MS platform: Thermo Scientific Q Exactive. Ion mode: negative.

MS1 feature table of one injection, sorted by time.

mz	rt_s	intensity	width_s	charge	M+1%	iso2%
504.946	120	3.1e5	7	1	19	76
483.170	120	7.4e5	9	-	-	-
316.117	120	3.8e5	9	2	34	-
235.098	120	2.8e5	11	-	-	-
385.131	120	4.5e5	13	-	-	-
316.135	121	2.7e5	6	2	30	-
308.120	122	3.1e5	10	2	35	-
321.175	122	1.1e6	8	1	17	17
230.013	122	5.5e5	11	1	12	-
263.166	122	2.7e5	10	-	-	-
228.913	122	2.6e5	9	-	-	-
261.150	122	2.3e5	10	-	-	-
865.503	122	1.1e6	9	1	54	19
314.976	122	6.7e5	15	1	14	-
277.185	122	2.9e5	9	1	16	-
193.087	124	3.9e5	12	-	-	-
221.046	124	3.6e5	11	-	-	-
269.213	124	3.1e5	8	1	22	-
223.134	124	9.7e5	10	1	15	-
398.336	125	2.2e5	8	-	-	-
291.615	125	5.3e5	5	2	40	-
292.623	125	1.4e6	5	2	30	-
299.078	125	1.2e6	19	-	-	-
293.631	125	8.0e5	5	2	36	-
195.030	125	4.0e5	11	-	-	-
221.119	125	2.6e5	10	-	-	-
286.623	126	1.4e6	5	2	31	-
432.222	126	1.4e6	7	1	25	-
285.615	126	7.1e5	6	2	32	-
299.095	126	3.6e5	9	-	-	-
551.269	126	3.2e5	9	1	31	-
239.014	126	2.2e5	10	-	-	-
169.014	127	4.0e5	8	-	-	-
193.051	127	1.1e6	8	1	11	-
278.607	127	7.2e5	6	2	33	-
408.222	127	2.5e5	6	1	43	-
411.349	128	3.8e5	9	1	35	-
553.284	128	3.4e5	8	1	34	-
207.066	128	3.2e5	9	-	-	-
280.623	128	6.4e5	5	2	30	-
497.168	129	1.3e6	6	1	28	9
179.035	129	1.0e6	7	1	13	-
257.213	129	4.4e5	9	1	16	-
483.152	129	2.4e5	5	-	-	-
207.012	129	2.9e5	7	-	-	-
313.275	129	2.2e5	9	-	-	-
249.078	130	6.4e5	6	2	34	-
241.574	130	3.5e5	5	2	21	-
165.056	130	1.4e6	8	-	-	-
450.302	130	2.7e5	5	-	-	-
234.065	131	3.3e5	5	-	-	-
172.025	131	2.5e5	7	-	-	-
279.160	132	2.2e5	6	-	-	-
369.301	132	1.1e6	8	1	24	-
428.318	132	3.9e5	5	-	-	-
309.135	132	2.1e5	7	-	-	-
372.222	132	2.1e5	3	-	-	-
285.244	132	2.0e5	6	-	-	-
817.503	132	4.4e5	6	1	58	-
440.318	132	3.9e5	4	-	-	-
795.518	132	3.6e5	6	1	52	-
414.305	132	2.8e5	4	-	-	-
239.129	133	8.1e5	10	1	13	-
181.087	133	7.9e5	5	-	-	-
137.024	133	7.3e5	5	-	-	-
473.165	133	5.0e5	6	1	28	-
465.431	133	4.3e5	6	1	36	-
793.503	133	4.2e5	6	1	56	-
479.411	133	3.3e5	5	-	-	-
163.487	133	2.1e5	3	-	-	-
426.302	133	3.8e5	4	-	-	-
213.012	133	2.4e5	4	-	-	-
295.610	133	1.4e6	13	-	-	-
367.358	133	1.0e6	6	1	28	-
339.217	133	3.6e5	4	-	-	-
493.426	133	2.4e5	5	-	-	-
455.266	133	2.0e5	4	-	-	-
416.318	134	7.2e5	5	-	-	-
437.400	134	3.1e5	5	-	-	-
330.243	134	6.7e5	5	-	-	-
403.305	134	3.3e5	4	-	-	-
767.488	134	2.7e5	3	-	-	-
201.113	134	2.5e5	4	-	-	-
411.202	134	2.4e5	7	-	-	-
497.421	134	2.1e5	5	-	-	-
283.244	134	1.2e6	2	1	23	-
359.296	134	1.2e6	5	1	29	-
277.145	134	9.6e5	6	1	23	-
327.004	134	9.0e5	3	-	-	-
423.221	134	8.8e5	4	-	-	-
451.380	134	6.7e5	6	-	-	-
325.217	134	6.7e5	7	-	-	-
394.333	134	6.3e5	5	-	-	-
743.488	134	5.2e5	5	-	-	-
409.237	134	4.2e5	4	-	-	-
361.312	134	3.5e5	3	-	-	-
324.115	134	2.7e5	2	-	-	-
160.914	134	2.3e5	2	-	-	-
269.067	134	2.1e5	7	-	-	-
693.583	134	2.1e5	2	-	-	-
429.322	134	2.0e5	4	-	-	-
303.146	134	2.0e5	2	-	-	-
215.165	134	1.4e6	5	1	14	-
295.082	134	3.6e5	5	-	-	-
368.263	134	3.2e5	3	-	-	-
449.363	134	2.5e5	2	-	-	-
551.468	134	2.5e5	6	-	-	-
409.369	134	2.4e5	3	-	-	-
402.302	135	1.0e6	5	-	-	-
382.332	135	9.2e5	4	-	-	-
325.312	135	8.6e5	6	-	-	-
353.343	135	8.1e5	5	1	32	-
303.027	135	5.8e5	2	-	-	-
300.620	135	3.2e5	8	-	-	-
745.502	135	3.0e5	4	-	-	-
397.151	135	3.0e5	4	-	-	-
307.119	135	2.7e5	5	-	-	-
523.437	135	2.7e5	3	-	-	-
213.041	135	2.5e5	5	-	-	-
345.119	135	2.4e5	5	-	-	-
427.197	135	2.4e5	6	-	-	-
356.253	135	2.3e5	3	-	-	-
379.322	135	2.3e5	4	-	-	-
78.724	135	2.1e5	1	-	-	-
309.098	135	2.1e5	5	-	-	-
169.087	135	1.5e6	5	-	-	-
368.317	135	1.4e6	5	-	-	-
335.296	135	1.1e6	6	1	21	-
363.210	135	9.1e5	6	-	-	-
423.348	135	8.8e5	5	1	29	-
327.460	135	8.2e5	5	-	-	-
392.317	135	7.5e5	4	-	-	-
351.327	135	4.8e5	5	-	-	-
367.249	135	3.5e5	6	-	-	-
241.145	135	3.5e5	4	-	-	-
551.431	135	3.0e5	5	-	-	-
339.145	135	2.6e5	7	-	-	-
281.104	135	2.6e5	4	-	-	-
395.353	135	1.2e6	5	-	-	-
283.119	135	7.9e5	2	-	-	-
293.177	135	3.1e5	4	-	-	-
654.303	135	3.1e5	3	-	-	-
507.406	135	2.9e5	4	-	-	-
525.416	135	2.3e5	2	-	-	-
635.505	136	6.6e5	2	1	46	-
243.197	136	5.7e5	4	-	-	-
659.505	136	4.7e5	3	-	-	-
334.283	136	4.6e5	4	-	-	-
340.330	136	4.4e5	4	-	-	-
400.279	136	3.9e5	4	-	-	-
658.493	136	3.5e5	4	-	-	-
629.457	136	3.2e5	2	-	-	-
225.077	136	3.2e5	3	-	-	-
357.302	136	3.1e5	3	-	-	-
415.271	136	3.1e5	4	-	-	-
243.051	136	3.0e5	6	-	-	-
421.333	136	2.8e5	3	-	-	-
427.270	136	2.7e5	4	-	-	-
437.291	136	2.6e5	2	-	-	-
223.098	136	7.5e5	4	-	-	-
369.321	136	4.1e5	5	-	-	-
347.134	136	4.0e5	5	-	-	-
187.061	136	3.4e5	2	-	-	-
263.130	136	3.4e5	3	-	-	-
353.233	136	3.2e5	4	-	-	-
342.247	136	3.2e5	2	-	-	-
439.270	136	2.7e5	5	-	-	-
633.489	136	1.6e6	3	1	39	-
269.140	136	1.6e6	6	1	20	-
303.437	136	1.3e6	4	-	-	-
437.364	136	1.0e6	5	1	36	-
451.343	136	9.9e5	6	-	-	-
509.421	136	7.9e5	6	-	-	-
367.322	136	6.9e5	4	-	-	-
333.270	136	5.5e5	5	-	-	-
626.271	136	5.5e5	5	-	-	-
353.124	136	5.2e5	14	-	-	-
465.359	136	5.1e5	7	-	-	-
459.345	136	5.1e5	6	-	-	-
281.395	136	5.1e5	2	-	-	-
493.390	136	4.9e5	5	-	-	-
283.631	136	4.9e5	2	-	-	-
495.369	136	3.3e5	4	-	-	-
613.521	137	1.4e6	3	1	54	-
229.181	137	9.5e5	9	-	-	-
385.236	137	4.7e5	4	-	-	-
135.971	137	4.5e5	2	-	-	-
73.250	137	4.4e5	3	-	-	-
410.336	137	4.3e5	5	-	-	-
288.610	137	4.3e5	3	-	-	-
268.998	137	4.1e5	5	-	-	-
245.067	137	4.1e5	2	-	-	-
354.301	137	3.5e5	2	-	-	-
115.921	137	3.4e5	8	-	-	-
483.405	137	3.0e5	2	-	-	-
397.188	137	2.9e5	6	-	-	-
609.489	137	1.6e6	3	1	40	-
284.116	137	1.5e6	3	3	38	-
156.996	137	1.1e6	3	-	-	-
327.427	137	9.8e5	2	-	-	-
591.536	137	8.5e5	2	-	-	-
126.905	137	8.1e5	6	-	-	-
354.310	137	7.4e5	4	-	-	-
593.551	137	7.4e5	2	-	-	-
345.282	137	7.1e5	6	-	-	-
605.459	137	6.1e5	2	-	-	-
369.119	137	5.8e5	7	-	-	-
615.535	137	5.5e5	2	-	-	-
481.390	137	5.3e5	4	-	-	-
287.078	137	4.3e5	14	-	-	-
96.960	137	4.3e5	4	-	-	-
421.227	137	4.2e5	5	-	-	-
359.207	137	4.2e5	6	-	-	-
168.066	137	3.8e5	2	-	-	-
303.032	137	1.2e6	4	1	23	-
287.106	137	6.4e5	5	-	-	-
407.317	137	6.3e5	5	-	-	-
469.390	137	6.0e5	4	-	-	-
293.249	137	5.9e5	5	-	-	-
315.233	137	5.7e5	5	-	-	-
413.182	137	5.1e5	5	-	-	-
323.296	137	4.7e5	5	-	-	-
495.406	137	3.8e5	3	-	-	-
211.029	137	2.0e5	2	-	-	-
399.221	138	1.0e6	5	-	-	-
194.906	138	7.3e5	2	-	-	-
509.385	138	6.3e5	6	-	-	-
511.400	138	6.2e5	4	-	-	-
208.976	138	5.7e5	2	-	-	-
203.002	138	5.1e5	4	-	-	-
337.275	138	4.9e5	6	-	-	-
323.114	138	4.8e5	3	-	-	-
112.972	138	4.2e5	2	-	-	-
319.241	138	7.0e5	5	-	-	-
273.062	138	6.5e5	5	-	-	-
304.408	138	6.3e5	2	-	-	-
379.286	138	6.0e5	6	-	-	-
325.201	138	4.7e5	2	-	-	-
479.337	138	3.6e5	2	-	-	-
539.360	138	3.4e5	4	-	-	-
286.604	138	1.2e6	4	-	-	-
377.236	138	8.4e5	5	-	-	-
656.425	138	7.8e5	7	-	-	-
313.093	138	7.6e5	9	-	-	-
282.899	138	6.7e5	2	-	-	-
357.119	138	6.6e5	9	-	-	-
82.954	138	5.8e5	4	-	-	-
455.375	138	5.7e5	6	-	-	-
225.113	138	5.6e5	11	-	-	-
331.104	138	5.3e5	6	-	-	-
515.305	138	5.0e5	6	-	-	-
155.071	138	4.6e5	2	-	-	-
440.347	138	4.4e5	3	-	-	-
455.339	138	4.1e5	7	-	-	-
253.108	138	1.4e6	4	-	-	-
403.197	138	1.1e6	6	-	-	-
453.359	138	6.6e5	6	-	-	-
396.320	138	6.1e5	6	-	-	-
523.400	138	5.1e5	3	-	-	-
294.620	138	4.7e5	4	-	-	-
327.109	139	1.3e6	7	-	-	-
446.328	139	7.3e5	4	-	-	-
439.379	139	6.5e5	10	-	-	-
525.380	139	5.2e5	12	-	-	-
255.631	139	5.0e5	6	-	-	-
295.082	139	4.7e5	2	-	-	-
122.033	139	3.8e5	2	-	-	-
303.062	139	1.6e6	4	1	27	-
365.269	139	1.5e6	7	-	-	-
429.177	139	5.6e5	3	-	-	-
553.521	139	4.8e5	2	-	-	-
466.193	139	4.6e5	2	-	-	-
151.040	139	3.7e5	2	-	-	-
284.114	139	1.1e6	4	3	35	-
257.067	139	1.0e6	13	-	-	-
231.051	139	8.9e5	6	-	-	-
258.242	139	6.6e5	5	-	-	-
185.082	139	5.0e5	6	-	-	-
481.317	139	4.5e5	11	-	-	-
201.077	139	4.5e5	3	-	-	-
483.297	139	3.8e5	3	-	-	-
281.097	140	1.5e6	4	3	42	-
254.623	140	1.1e6	5	-	-	-
413.328	140	9.7e5	5	-	-	-
439.343	140	8.3e5	7	-	-	-
562.492	140	7.6e5	4	-	-	-
375.221	140	7.1e5	5	-	-	-
348.203	140	6.9e5	4	-	-	-
303.433	140	5.7e5	4	-	-	-
282.154	140	5.5e5	4	-	-	-
251.202	140	3.8e5	4	-	-	-
249.186	140	3.6e5	4	-	-	-
383.354	140	3.4e5	3	-	-	-
388.156	140	1.6e6	9	-	-	-
325.275	140	1.4e6	5	-	-	-
437.328	140	4.9e5	4	-	-	-
275.046	140	4.1e5	5	-	-	-
525.416	140	4.0e5	3	-	-	-
427.344	140	1.1e6	6	-	-	-
397.332	140	9.3e5	5	-	-	-
279.411	140	7.1e5	3	-	-	-
289.618	140	6.7e5	6	-	-	-
182.046	140	6.2e5	4	-	-	-
345.119	140	5.5e5	4	-	-	-
199.025	140	4.9e5	3	-	-	-
495.333	140	4.6e5	5	-	-	-
165.056	140	4.1e5	8	-	-	-
409.296	141	1.5e6	6	1	29	-
351.221	141	1.4e6	5	-	-	-
381.265	141	1.1e6	8	-	-	-
395.244	141	9.9e5	15	-	-	-
467.338	141	9.7e5	7	-	-	-
453.395	141	7.9e5	5	-	-	-
328.163	141	7.0e5	8	-	-	-
303.406	141	6.9e5	2	-	-	-
481.353	141	6.2e5	6	-	-	-
354.273	141	6.1e5	5	-	-	-
163.040	141	6.0e5	5	-	-	-
275.202	141	4.9e5	4	-	-	-
187.098	141	4.6e5	6	-	-	-
296.112	141	4.5e5	6	-	-	-
268.237	141	4.2e5	2	-	-	-
146.966	141	4.1e5	9	-	-	-
359.244	141	3.9e5	2	-	-	-
413.145	141	3.3e5	5	-	-	-
273.172	141	3.3e5	3	-	-	-
655.422	141	1.4e6	8	-	-	-
279.386	141	1.1e6	2	-	-	-
281.403	141	9.1e5	2	-	-	-
423.311	141	8.5e5	7	-	-	-
341.306	141	8.5e5	4	-	-	-
469.354	141	7.5e5	5	-	-	-
301.239	141	6.6e5	5	-	-	-
259.155	141	6.6e5	6	-	-	-
355.322	141	5.9e5	3	-	-	-
467.302	141	4.5e5	14	-	-	-
239.201	141	4.5e5	3	-	-	-
325.094	141	4.3e5	11	-	-	-
341.212	141	3.8e5	3	-	-	-
434.240	141	3.4e5	4	-	-	-
228.205	141	1.3e6	5	-	-	-
337.239	141	1.2e6	6	-	-	-
411.312	141	1.1e6	8	-	-	-
255.081	141	9.9e5	3	-	-	-
919.562	141	6.5e5	4	-	-	-
453.323	141	5.8e5	5	-	-	-
317.250	141	5.4e5	7	-	-	-
437.291	141	4.9e5	4	-	-	-
300.190	141	4.6e5	5	-	-	-
183.066	141	4.4e5	10	-	-	-
358.232	141	4.3e5	2	-	-	-
389.159	141	4.1e5	9	-	-	-
249.150	141	4.1e5	4	-	-	-
265.148	141	4.0e5	5	-	-	-
251.013	141	3.7e5	2	-	-	-
207.139	141	3.5e5	5	-	-	-
488.323	141	3.1e5	1	-	-	-
333.155	141	3.0e5	2	-	-	-
397.296	141	1.6e6	6	1	27	-
425.291	141	1.2e6	13	-	-	-
309.170	141	1.0e6	7	-	-	-
201.150	141	8.4e5	5	-	-	-
441.359	141	8.3e5	5	-	-	-
891.530	141	6.6e5	3	-	-	-
345.244	141	4.1e5	6	-	-	-
314.206	141	3.8e5	5	-	-	-
372.284	141	3.3e5	3	-	-	-
293.139	142	6.5e5	6	-	-	-
251.969	142	4.6e5	5	-	-	-
273.207	142	4.3e5	5	-	-	-
309.244	142	3.3e5	4	-	-	-
227.056	142	1.1e6	5	-	-	-
166.051	142	5.9e5	5	-	-	-
287.222	142	5.0e5	8	-	-	-
365.234	142	4.6e5	8	-	-	-
193.123	142	3.1e5	4	-	-	-
439.307	142	1.1e6	8	-	-	-
223.171	142	8.2e5	5	-	-	-
483.370	142	6.7e5	13	-	-	-
299.222	142	6.1e5	6	-	-	-
423.276	142	5.5e5	9	-	-	-
258.153	142	5.2e5	4	-	-	-
201.113	142	4.2e5	8	-	-	-
195.139	142	3.8e5	5	-	-	-
201.040	142	3.8e5	2	-	-	-
323.223	143	1.5e6	7	-	-	-
211.061	143	1.5e6	5	-	-	-
369.265	143	1.3e6	13	-	-	-
341.170	143	7.7e5	6	2	50	-
245.140	143	6.7e5	7	-	-	-
329.170	143	5.0e5	6	-	-	-
307.119	143	4.6e5	4	-	-	-
289.093	143	3.6e5	14	-	-	-
253.123	143	8.2e5	5	-	-	-
245.103	143	7.5e5	9	-	-	-
317.212	143	6.2e5	6	-	-	-
179.012	143	5.1e5	8	-	-	-
269.067	143	4.2e5	9	-	-	-
155.035	143	3.8e5	7	-	-	-
371.281	143	1.4e6	6	-	-	-
